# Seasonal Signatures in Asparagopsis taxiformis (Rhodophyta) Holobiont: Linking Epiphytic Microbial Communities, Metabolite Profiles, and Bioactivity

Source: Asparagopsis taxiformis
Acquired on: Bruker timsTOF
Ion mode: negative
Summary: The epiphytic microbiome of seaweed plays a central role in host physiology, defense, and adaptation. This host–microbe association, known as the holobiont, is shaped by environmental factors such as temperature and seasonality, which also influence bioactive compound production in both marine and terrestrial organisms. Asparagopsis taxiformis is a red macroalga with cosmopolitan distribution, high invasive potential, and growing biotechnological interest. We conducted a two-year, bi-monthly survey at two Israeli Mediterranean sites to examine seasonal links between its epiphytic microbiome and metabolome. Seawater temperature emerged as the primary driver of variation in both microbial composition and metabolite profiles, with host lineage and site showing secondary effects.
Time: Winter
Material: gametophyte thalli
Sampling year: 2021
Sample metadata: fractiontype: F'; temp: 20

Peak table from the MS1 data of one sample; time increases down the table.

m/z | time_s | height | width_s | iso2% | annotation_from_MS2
407.2655 | 561 | 1.3e5 | 68 | - |
172.9104 | 563 | 1.4e4 | 8 | - |
516.2113 | 563 | 8.4e3 | 6 | - |
741.3538 | 563 | 6.5e3 | 6 | - |
445.2396 | 565 | 4.2e4 | 52 | - |
408.2677 | 567 | 3.8e4 | 68 | - |
138.9401 | 567 | 6.2e3 | 23 | - |
140.9380 | 567 | 6.0e3 | 21 | - |
467.2867 | 568 | 3.8e4 | 59 | 12 |
453.2710 | 568 | 2.7e4 | 44 | 11 |
409.2647 | 568 | 1.4e4 | 71 | - |
469.0421 | 568 | 1.0e4 | 8 | - |
471.0391 | 568 | 5.5e3 | 8 | - |
467.0441 | 568 | 5.2e3 | 8 | - |
658.2776 | 570 | 2.4e4 | 13 | - |
672.2931 | 570 | 1.6e4 | 13 | - |
305.2491 | 572 | 9.4e3 | 9 | - |
715.4578 | 572 | 7.7e3 | 13 | - |
297.2798 | 572 | 4.7e3 | 21 | - |
507.3691 | 572 | 4.4e3 | 21 | - |
242.1767 | 574 | 2.2e4 | 13 | - | C13H24NO3-
441.0473 | 574 | 7.5e3 | 9 | - |
720.2949 | 574 | 4.7e3 | 11 | - |
443.0453 | 574 | 4.5e3 | 8 | - |
765.4829 | 578 | 3.4e4 | 6 | - |
219.1396 | 578 | 5.6e3 | 9 | - |
157.1236 | 580 | 1.6e4 | 13 | - |
295.2646 | 582 | 9.8e4 | 13 | - |
339.3270 | 582 | 1.6e4 | 13 | - |
567.3906 | 582 | 1.1e4 | 9 | - |
223.0288 | 584 | 7.3e3 | 8 | - |
523.3982 | 584 | 5.4e3 | 11 | - |
686.3083 | 585 | 3.3e5 | 17 | 6 |
700.3240 | 585 | 2.0e5 | 15 | 6 |
516.2880 | 585 | 3.0e4 | 17 | - |
640.3031 | 585 | 2.4e4 | 15 | 7 |
676.2789 | 585 | 1.9e4 | 17 | 41 |
476.2757 | 585 | 1.3e4 | 17 | - |
496.2821 | 585 | 1.2e4 | 15 | - |
680.3174 | 585 | 1.0e4 | 19 | - |
556.3006 | 585 | 9.9e3 | 17 | - |
313.2942 | 585 | 7.9e3 | 19 | - |
405.0366 | 585 | 7.8e3 | 17 | - |
666.3021 | 585 | 5.6e3 | 19 | - |
536.2944 | 585 | 4.9e3 | 15 | - |
369.3010 | 587 | 3.1e4 | 9 | - |
391.0212 | 587 | 8.5e3 | 17 | - |
332.2970 | 587 | 6.9e3 | 19 | - |
427.0310 | 587 | 6.3e3 | 9 | - |
658.2769 | 589 | 4.4e4 | 11 | - |
672.2926 | 589 | 2.8e4 | 11 | - |
480.3771 | 589 | 5.7e3 | 21 | - |
488.2572 | 589 | 5.5e3 | 11 | - |
473.2820 | 591 | 1.1e4 | 7 | - |
667.4207 | 591 | 9.5e3 | 6 | - |
417.3222 | 593 | 1.5e4 | 9 | - |
403.3063 | 593 | 4.8e3 | 11 | - |
283.2643 | 595 | 7.5e5 | 7 | 2 |
613.5590 | 595 | 1.9e4 | 7 | - |
731.4486 | 595 | 4.4e3 | 11 | - |
733.3679 | 597 | 1.9e4 | 6 | 110 |
441.0104 | 599 | 2.8e4 | 8 | - |
479.3742 | 599 | 2.0e4 | 21 | - |
439.0123 | 599 | 1.5e4 | 8 | - |
443.0088 | 599 | 1.4e4 | 8 | - |
522.3924 | 599 | 1.3e4 | 99 | - |
443.3378 | 599 | 4.7e3 | 8 | - |
507.3694 | 599 | 4.4e3 | 8 | - |
309.2803 | 602 | 9.9e3 | 9 | - |
441.2628 | 602 | 8.7e3 | 72 | - |
832.3228 | 604 | 4.6e3 | 34 | - |
367.3581 | 606 | 2.5e4 | 17 | - |
507.4051 | 608 | 1.5e4 | 6 | - |
112.9857 | 610 | 2.3e4 | 116 | - |
720.2937 | 610 | 7.5e3 | 11 | - |
328.2859 | 610 | 5.3e3 | 11 | - |
839.5882 | 610 | 4.6e3 | 21 | - |
503.3738 | 610 | 4.4e3 | 9 | - |
441.0107 | 612 | 1.7e4 | 8 | - |
439.0127 | 612 | 8.9e3 | 8 | - |
443.0091 | 612 | 7.8e3 | 9 | - |
377.2950 | 612 | 6.7e3 | 81 | - |
465.3073 | 612 | 5.2e3 | 75 | - |
405.2862 | 614 | 1.0e4 | 72 | - |
310.2758 | 616 | 1.8e4 | 8 | - |
216.8330 | 616 | 7.2e3 | 157 | - |
451.2931 | 617 | 1.4e4 | 113 | - |
311.2957 | 617 | 9.6e3 | 9 | - |
389.3092 | 619 | 2.6e5 | 79 | 7 |
686.3080 | 619 | 1.8e5 | 17 | 6 |
375.2936 | 619 | 1.1e5 | 79 | - |
700.3238 | 619 | 1.0e5 | 17 | - |
413.0153 | 619 | 1.6e4 | 11 | - |
457.0416 | 619 | 1.0e4 | 8 | - |
411.0171 | 619 | 8.6e3 | 11 | - |
415.0139 | 619 | 7.2e3 | 13 | - |
407.3529 | 619 | 5.8e3 | 8 | - |
332.2964 | 619 | 5.5e3 | 17 | - |
405.0368 | 619 | 5.1e3 | 17 | - |
391.0210 | 619 | 4.9e3 | 15 | - |
455.0441 | 619 | 4.7e3 | 8 | - |
529.2856 | 621 | 1.3e4 | 9 | 26 |
527.2871 | 621 | 9.4e3 | 9 | - |
459.3265 | 621 | 8.0e3 | 11 | - |
551.3329 | 621 | 7.4e3 | 8 | 92 |
539.3180 | 621 | 6.9e3 | 17 | - |
537.3161 | 621 | 6.0e3 | 9 | - |
124.9244 | 623 | 7.7e3 | 13 | - |
549.1534 | 623 | 7.0e3 | 9 | - |
126.9222 | 623 | 5.6e3 | 13 | - |
513.1777 | 623 | 5.3e3 | 9 | - |
551.1516 | 623 | 4.9e3 | 9 | - |
559.1826 | 623 | 4.9e3 | 9 | - |
491.3108 | 623 | 4.3e3 | 9 | - |
655.4217 | 625 | 9.5e3 | 9 | - |
297.2802 | 625 | 8.5e3 | 9 | - |
519.3907 | 627 | 3.3e5 | 105 | 13 |
668.3185 | 631 | 1.5e4 | 9 | - |
682.3336 | 631 | 1.1e4 | 17 | - |
329.2884 | 633 | 1.4e5 | 43 | - |
365.2650 | 633 | 7.2e3 | 57 | 36 |
663.4877 | 633 | 6.9e3 | 101 | - |
876.6326 | 636 | 4.4e3 | 15 | 44 |
326.2705 | 638 | 3.5e4 | 9 | - |
130.9442 | 638 | 1.1e4 | 41 | - |
344.2808 | 638 | 9.1e3 | 13 | - |
469.0420 | 638 | 9.0e3 | 7 | - |
736.2889 | 638 | 8.2e3 | 13 | - |
328.2855 | 638 | 5.8e3 | 11 | - |
734.3093 | 638 | 5.3e3 | 26 | - |
874.5187 | 640 | 1.1e4 | 34 | - |
690.2831 | 640 | 1.0e4 | 77 | - |
282.2807 | 640 | 9.1e3 | 13 | - |
726.2596 | 640 | 7.4e3 | 11 | 41 |
711.5414 | 640 | 4.9e3 | 15 | - |
365.2847 | 640 | 4.4e3 | 15 | - |
695.4282 | 642 | 1.8e4 | 9 | 19 |
723.4975 | 642 | 1.3e4 | 22 | 25 |
721.4994 | 642 | 1.1e4 | 24 | - |
687.5045 | 642 | 7.7e3 | 15 | 29 |
409.3113 | 642 | 6.5e3 | 7 | - |
515.2813 | 642 | 5.0e3 | 50 | - |
900.6779 | 642 | 4.5e3 | 17 | - |
509.3620 | 644 | 2.9e5 | 44 | 43 |
587.3396 | 644 | 4.2e4 | 47 | - |
653.4591 | 644 | 3.5e4 | 39 | - |
589.3376 | 644 | 2.2e4 | 45 | 17 |
513.3604 | 644 | 1.4e4 | 45 | - |
677.4496 | 644 | 1.3e4 | 38 | - |
611.3299 | 644 | 1.3e4 | 42 | - |
569.3292 | 644 | 1.1e4 | 26 | 54 |
656.4593 | 644 | 8.3e3 | 41 | - |
549.3833 | 644 | 7.6e3 | 69 | - |
141.0171 | 644 | 6.6e3 | 42 | - |
732.2948 | 644 | 5.0e3 | 9 | - |
479.3051 | 644 | 4.4e3 | 54 | - |
505.3890 | 644 | 4.4e3 | 7 | - |
701.5941 | 646 | 7.2e5 | 43 | 19 |
473.3853 | 646 | 4.1e5 | 63 | - |
533.4065 | 646 | 3.0e5 | 56 | - |
533.3523 | 646 | 8.9e4 | 40 | 19 |
593.3738 | 646 | 4.3e4 | 45 | 21 |
579.3577 | 646 | 3.4e4 | 82 | 22 |
551.3629 | 646 | 3.2e4 | 34 | 22 |
162.9826 | 646 | 1.1e4 | 6 | - |
729.6254 | 646 | 1.0e4 | 45 | - |
682.5502 | 646 | 9.1e3 | 38 | - |
838.5421 | 646 | 8.5e3 | 28 | - |
898.5633 | 646 | 8.0e3 | 26 | - |
597.3685 | 646 | 7.9e3 | 34 | - |
716.6113 | 646 | 7.6e3 | 68 | - |
884.5468 | 646 | 7.3e3 | 26 | - |
527.4471 | 646 | 6.4e3 | 49 | - |
719.1049 | 646 | 6.1e3 | 17 | - |
718.8425 | 646 | 5.7e3 | 13 | - |
737.4688 | 646 | 5.5e3 | 36 | - |
815.5883 | 646 | 5.5e3 | 24 | - |
719.7753 | 646 | 5.2e3 | 13 | - |
172.9104 | 646 | 4.9e3 | 7 | - |
501.4166 | 646 | 4.8e3 | 63 | - |
845.6367 | 646 | 4.7e3 | 42 | - |
839.5879 | 646 | 4.4e3 | 19 | - |
718.3149 | 648 | 4.1e6 | 15 | 5 |
704.2992 | 648 | 1.9e6 | 17 | 5 |
312.2911 | 648 | 8.7e5 | 15 | 2 |
694.2704 | 648 | 8.6e5 | 13 | 33 |
687.5784 | 648 | 5.6e5 | 84 | 21 |
641.5732 | 648 | 1.9e5 | 39 | 20 |
423.0275 | 648 | 1.5e5 | 17 | - |
598.2754 | 648 | 5.1e4 | 15 | 5 |
475.3859 | 648 | 5.0e4 | 63 | 5 |
785.6695 | 648 | 3.7e4 | 57 | 30 |
409.0119 | 648 | 3.6e4 | 17 | - |
658.2931 | 648 | 2.9e4 | 15 | - |
578.2690 | 648 | 2.2e4 | 13 | - |
638.2879 | 648 | 1.8e4 | 13 | - |
713.4373 | 648 | 1.7e4 | 7 | - |
705.5877 | 648 | 1.6e4 | 33 | - |
718.5744 | 648 | 9.5e3 | 19 | - |
718.5962 | 648 | 8.7e3 | 17 | - |
718.6941 | 648 | 8.5e3 | 13 | - |
718.7210 | 648 | 8.3e3 | 19 | - |
719.4834 | 648 | 7.6e3 | 13 | - |
719.7099 | 648 | 7.2e3 | 15 | - |
718.7566 | 648 | 7.1e3 | 15 | - |
718.8983 | 648 | 7.1e3 | 13 | - |
719.6763 | 648 | 6.9e3 | 15 | - |
719.6401 | 648 | 6.6e3 | 9 | - |
718.9648 | 648 | 6.6e3 | 19 | - |
719.5072 | 648 | 6.5e3 | 15 | - |
661.5791 | 648 | 6.5e3 | 17 | - |
718.6578 | 648 | 6.5e3 | 15 | - |
718.8606 | 648 | 6.3e3 | 15 | - |
719.8784 | 648 | 5.5e3 | 17 | - |
719.9117 | 648 | 4.9e3 | 17 | - |
943.1384 | 648 | 4.6e3 | 13 | - |
720.0478 | 648 | 4.4e3 | 15 | - |
618.2824 | 648 | 4.3e3 | 17 | - |
617.4823 | 649 | 1.1e5 | 78 | 22 |
336.3273 | 649 | 9.2e4 | 7 | - |
396.3483 | 649 | 1.9e4 | 7 | - |
623.4531 | 649 | 1.5e4 | 13 | - |
717.4366 | 649 | 1.2e4 | 13 | - |
719.5507 | 649 | 1.2e4 | 17 | 22 |
172.9579 | 649 | 7.4e3 | 22 | - |
1175.7750 | 649 | 6.1e3 | 17 | - |
718.7927 | 649 | 6.1e3 | 15 | - |
232.9251 | 649 | 5.6e3 | 15 | - |
719.9941 | 649 | 4.9e3 | 19 | - |
723.4547 | 649 | 4.4e3 | 77 | - |
731.4512 | 651 | 1.7e4 | 13 | - |
707.4083 | 651 | 7.7e3 | 13 | 40 |
787.5568 | 651 | 6.4e3 | 17 | - |
719.4512 | 651 | 4.7e3 | 26 | - |
773.5405 | 651 | 4.4e3 | 17 | - |
677.5497 | 653 | 5.3e5 | 36 | 48 |
474.3877 | 653 | 1.5e5 | 65 | - |
534.4090 | 653 | 1.2e5 | 56 | - |
239.0779 | 653 | 5.2e4 | 74 | - |
654.3023 | 653 | 4.8e4 | 9 | - |
512.3618 | 653 | 4.1e4 | 45 | - |
365.1644 | 653 | 2.2e4 | 68 | 16 |
655.4577 | 653 | 1.8e4 | 43 | - |
715.6096 | 653 | 1.4e4 | 69 | - |
821.6460 | 653 | 1.0e4 | 41 | 62 |
194.9062 | 653 | 9.3e3 | 21 | - |
417.3406 | 653 | 9.1e3 | 82 | - |
537.3947 | 653 | 5.3e3 | 56 | - |
679.4503 | 653 | 5.0e3 | 41 | - |
585.3610 | 653 | 4.6e3 | 60 | - |
707.5793 | 653 | 4.3e3 | 36 | - |
484.3059 | 655 | 2.7e4 | 8 | - |
306.1997 | 655 | 1.8e4 | 82 | - |
588.3418 | 655 | 1.8e4 | 46 | - |
469.0418 | 655 | 1.0e4 | 8 | - |
293.1763 | 655 | 6.8e3 | 175 | - |
485.2713 | 655 | 6.5e3 | 67 | - |
612.3317 | 655 | 6.1e3 | 45 | - |
419.1516 | 655 | 5.8e3 | 125 | - |
221.0674 | 655 | 5.5e3 | 70 | - |
299.0447 | 657 | 4.6e3 | 90 | - |
662.3278 | 659 | 1.6e4 | 11 | - |
648.3115 | 659 | 1.5e4 | 11 | - |
668.3183 | 659 | 1.1e4 | 11 | - |
241.0745 | 659 | 8.4e3 | 68 | - |
467.3741 | 659 | 5.3e3 | 9 | - |
915.5988 | 661 | 2.5e5 | 7 | 20 |
951.5751 | 661 | 6.5e4 | 7 | 50 |
961.6036 | 661 | 4.7e4 | 7 | 21 |
509.2616 | 661 | 7.4e3 | 112 | - |
561.4380 | 661 | 4.9e3 | 57 | - |
305.1978 | 662 | 7.8e4 | 76 | - |
311.2960 | 662 | 2.3e4 | 8 | - |
115.9207 | 662 | 4.8e3 | 56 | - |
380.7143 | 662 | 4.7e3 | 50 | - |
449.2945 | 664 | 6.7e4 | 97 | - |
114.9342 | 664 | 3.1e4 | 34 | - |
100.9337 | 664 | 3.0e4 | 66 | - |
331.2853 | 664 | 1.0e4 | 79 | - |
307.1957 | 664 | 6.8e3 | 72 | - |
116.9286 | 666 | 6.2e5 | 31 | - |
117.9288 | 666 | 7.0e4 | 34 | - |
529.4630 | 666 | 5.5e4 | 29 | 8 |
337.3116 | 666 | 3.4e4 | 8 | - |
161.1006 | 666 | 1.2e4 | 28 | - |
547.4221 | 666 | 9.6e3 | 90 | - |
690.5811 | 667 | 3.4e4 | 84 | - |
130.9443 | 667 | 1.7e4 | 42 | - |
528.4275 | 667 | 1.5e4 | 8 | - |
514.4117 | 667 | 8.7e3 | 7 | - |
564.3445 | 667 | 8.2e3 | 7 | - |
434.3092 | 669 | 2.6e4 | 8 | - |
623.4535 | 669 | 2.3e4 | 10 | 11 |
353.3433 | 669 | 9.5e3 | 13 | - |
831.6748 | 669 | 7.0e3 | 91 | 37 |
441.0473 | 669 | 5.5e3 | 7 | - |
364.3224 | 671 | 2.9e4 | 7 | - |
100.9261 | 671 | 4.5e3 | 13 | - |
282.2807 | 675 | 6.2e4 | 10 | - |
672.2736 | 675 | 1.4e4 | 10 | - |
326.2703 | 675 | 4.9e3 | 10 | - |
460.3438 | 675 | 4.3e3 | 7 | - |
686.3091 | 677 | 2.8e5 | 9 | 6 |
700.3247 | 677 | 1.6e5 | 9 | 6 |
676.2800 | 677 | 3.2e4 | 9 | 33 |
516.2887 | 677 | 1.6e4 | 9 | - |
640.3028 | 677 | 1.1e4 | 9 | - |
476.2761 | 677 | 6.6e3 | 11 | - |
563.4329 | 677 | 6.1e3 | 8 | - |
496.2825 | 677 | 5.6e3 | 9 | - |
405.0373 | 677 | 4.3e3 | 9 | - |
695.4282 | 689 | 4.4e3 | 13 | - |
236.9165 | 691 | 1.7e4 | 20 | - |
238.9123 | 692 | 1.5e4 | 29 | - |
318.8854 | 695 | 8.4e3 | 18 | - |
240.9082 | 696 | 5.9e3 | 26 | - |
200.8931 | 699 | 3.5e4 | 16 | - |
320.8812 | 699 | 6.9e3 | 15 | 53 |
201.8932 | 699 | 6.3e3 | 16 | - |
122.9696 | 701 | 5.9e4 | 11 | - |
118.9246 | 701 | 4.5e4 | 14 | - |
100.9679 | 701 | 5.3e3 | 17 | - |
119.9244 | 701 | 5.3e3 | 12 | - |
382.8431 | 701 | 4.9e3 | 11 | 99 |
174.8874 | 701 | 4.4e3 | 23 | - |
180.9409 | 702 | 1.2e4 | 15 | - |
511.1823 | 702 | 5.1e3 | 13 | - |
137.8920 | 702 | 4.6e3 | 25 | - |
278.8716 | 704 | 1.4e4 | 18 | - |
178.9453 | 704 | 1.3e4 | 18 | - |
216.8542 | 704 | 8.7e3 | 39 | - |
132.9003 | 704 | 6.6e3 | 27 | - |
360.8395 | 704 | 5.7e3 | 13 | 41 |
276.8751 | 705 | 5.0e4 | 21 | - |
135.8949 | 705 | 1.4e4 | 27 | - |
277.8749 | 705 | 1.1e4 | 21 | - |
158.9390 | 705 | 5.8e3 | 25 | - |
134.8948 | 706 | 1.2e5 | 26 | - |
136.8919 | 706 | 4.1e4 | 25 | - |
226.8306 | 707 | 8.8e3 | 31 | - |
198.8976 | 709 | 1.1e4 | 40 | - |
196.9025 | 710 | 6.5e3 | 101 | - |
274.8802 | 714 | 5.4e3 | 19 | - |
352.8607 | 715 | 6.8e3 | 20 | - |
240.8711 | 724 | 5.8e3 | 18 | - |
206.9503 | 731 | 1.2e4 | 51 | - |
244.8752 | 731 | 9.3e3 | 44 | - |
176.8954 | 731 | 6.2e3 | 83 | - |
456.8041 | 731 | 4.6e3 | 31 | - |
440.8608 | 732 | 1.0e4 | 31 | - |
312.9147 | 732 | 1.0e4 | 39 | - |
194.9061 | 733 | 5.1e4 | 95 | - |
195.9062 | 733 | 9.6e3 | 70 | - |
612.7978 | 733 | 5.1e3 | 22 | - |
188.9396 | 734 | 2.4e4 | 51 | - |
506.8328 | 734 | 7.1e3 | 30 | - |
400.8684 | 735 | 2.2e4 | 31 | - |
334.8968 | 736 | 2.3e4 | 36 | - |
228.9322 | 736 | 1.6e4 | 44 | - |
294.9043 | 736 | 1.4e4 | 39 | - |
178.9032 | 736 | 5.7e3 | 52 | - |
100.9858 | 736 | 5.7e3 | 48 | - |
390.8320 | 736 | 4.5e3 | 37 | - |
144.9756 | 738 | 5.5e3 | 36 | - |
350.8396 | 738 | 4.5e3 | 38 | - |
141.0170 | 738 | 4.3e3 | 120 | - |
284.8679 | 740 | 4.9e3 | 44 | - |
138.9106 | 741 | 5.3e3 | 60 | - |
272.8837 | 751 | 6.4e3 | 89 | - |
400.8681 | 815 | 6.7e3 | 33 | - |
239.0778 | 824 | 4.2e4 | 10 | 9 |
261.0599 | 824 | 8.4e3 | 10 | - |
221.0673 | 824 | 6.9e3 | 10 | - |
339.0032 | 824 | 5.1e3 | 11 | - |
301.0522 | 824 | 4.7e3 | 11 | - |
293.1759 | 825 | 4.5e4 | 6 | - |
236.1055 | 825 | 1.5e4 | 6 | - |
221.1544 | 825 | 9.5e3 | 6 | - |
220.1472 | 825 | 4.6e3 | 7 | - |
244.8750 | 831 | 8.1e3 | 41 | - |
178.9030 | 834 | 6.6e3 | 44 | - |
235.1213 | 836 | 9.4e3 | 5 | - |
138.9105 | 836 | 8.0e3 | 45 | - |
221.1548 | 836 | 7.1e3 | 7 | - |
277.1838 | 836 | 4.4e3 | 8 | - |
339.2003 | 850 | 7.4e3 | 5 | - |
365.1642 | 862 | 1.0e4 | 34 | - |
389.3095 | 864 | 1.7e4 | 33 | - |
136.8918 | 864 | 5.9e3 | 55 | - |
305.1977 | 865 | 2.9e4 | 35 | 10 |
134.8947 | 865 | 1.7e4 | 52 | - |
473.3856 | 865 | 1.3e4 | 31 | - |
690.2838 | 866 | 1.3e4 | 33 | - |
408.2677 | 866 | 9.4e3 | 34 | - |
533.4064 | 868 | 7.6e3 | 30 | - |
467.2867 | 868 | 7.1e3 | 37 | - |
701.5939 | 869 | 1.0e4 | 29 | 24 |
679.5485 | 869 | 6.8e3 | 27 | - |
407.2655 | 870 | 3.0e4 | 35 | - |
329.2885 | 870 | 1.7e4 | 35 | 8 |
443.2423 | 870 | 1.5e4 | 27 | - |
677.5498 | 870 | 1.4e4 | 28 | - |
509.3622 | 870 | 1.0e4 | 28 | - |
511.3598 | 870 | 4.6e3 | 25 | - |
691.2868 | 871 | 4.9e3 | 29 | - |
641.5732 | 872 | 6.4e3 | 33 | - |
390.3121 | 872 | 4.8e3 | 37 | - |
445.2399 | 873 | 7.0e3 | 27 | - |
678.5526 | 874 | 7.6e3 | 27 | - |
718.3147 | 875 | 7.8e3 | 41 | - |
700.3241 | 876 | 8.3e3 | 28 | - |
205.1600 | 879 | 4.3e4 | 8 | - |
227.2018 | 884 | 2.5e4 | 7 | - |
